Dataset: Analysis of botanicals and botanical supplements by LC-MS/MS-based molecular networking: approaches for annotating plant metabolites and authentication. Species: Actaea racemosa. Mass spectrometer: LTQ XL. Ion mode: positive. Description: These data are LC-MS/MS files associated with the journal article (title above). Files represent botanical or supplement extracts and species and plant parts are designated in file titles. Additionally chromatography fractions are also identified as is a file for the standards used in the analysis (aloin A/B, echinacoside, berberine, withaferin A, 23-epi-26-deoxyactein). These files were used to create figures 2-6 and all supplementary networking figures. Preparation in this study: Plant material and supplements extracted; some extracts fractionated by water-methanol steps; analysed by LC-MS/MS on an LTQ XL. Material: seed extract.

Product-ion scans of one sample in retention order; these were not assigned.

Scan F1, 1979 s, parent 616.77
40-100%	490.78, 498.80, 500.89, 548.64
10-40%	382.97, 488.87, 558.77
0-10%	380.90, 384.79, 496.89

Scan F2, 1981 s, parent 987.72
40-100%	958.44, 959.07
10-40%	794.03, 888.17, 941.79, 968.45
0-10%	631.73, 756.02, 793.11, 861.41, 871.51, 914.09, 929.23, 943.44, 957.38, 964.72, 970.00, 987.73

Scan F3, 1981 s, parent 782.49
40-100%	664.73, 666.74
10-40%	546.81, 548.72, 722.77, 724.76
0-10%	432.78, 497.68, 550.79, 606.77, 662.68

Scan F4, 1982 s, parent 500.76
40-100%	374.83, 382.87, 384.77, 432.84, 443.04
10-40%	256.87, 372.84, 380.91, 385.45
0-10%	258.88, 264.89, 266.94, 441.00

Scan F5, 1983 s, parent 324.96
40-100%	206.88, 208.89, 256.81
0-10%	198.85

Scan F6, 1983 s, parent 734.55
40-100%	608.63, 616.81, 618.81, 666.70
10-40%	500.83, 591.93, 606.88, 614.80, 666.06, 676.60
0-10%	383.02, 450.67, 490.84, 492.77, 548.71, 550.88, 561.10, 592.93, 606.17, 674.84, 705.23, 734.86

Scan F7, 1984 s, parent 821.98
40-100%	538.77, 679.90, 802.30, 821.78
0-10%	589.86, 680.68, 782.06, 806.72

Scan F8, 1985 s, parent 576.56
40-100%	450.71, 508.83
10-40%	458.74, 460.91, 516.70, 531.12, 576.49
0-10%	219.21, 227.00, 307.03, 361.35, 382.86, 385.45, 390.85, 440.98, 449.02, 481.39, 503.82, 508.23, 517.64, 519.30, 531.83, 533.51, 548.32

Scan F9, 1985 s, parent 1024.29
40-100%	648.76, 780.66, 790.61, 956.36
10-40%	778.68, 782.64, 789.68, 792.69, 926.86, 966.47, 980.32, 993.98, 1006.98
0-10%	504.65, 560.81, 584.13, 667.55, 685.70, 741.35, 746.50, 767.74, 835.64, 866.18, 876.68, 881.46, 882.47, 896.43, 897.12, 898.03, 910.16, 913.26, 930.42, 938.26, 958.62, 984.97, 1003.88

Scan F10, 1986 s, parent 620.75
40-100%	492.74, 494.80, 502.84, 504.62, 552.84
10-40%	374.96, 384.88, 500.95, 562.82, 620.69
0-10%	256.95, 258.95, 266.83, 376.72, 386.65, 389.11, 442.98, 505.55, 533.38, 560.70, 561.95, 575.59

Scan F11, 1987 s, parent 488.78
40-100%	256.86, 371.07, 372.62, 429.10, 431.21
10-40%	254.84, 373.51, 419.56, 420.94, 430.21, 431.86, 453.47, 471.62, 488.93
0-10%	196.87, 294.33, 401.78, 417.37, 474.50

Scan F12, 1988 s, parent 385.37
40-100%	258.84
10-40%	256.91, 266.88, 269.00
0-10%	207.16, 264.85, 316.72
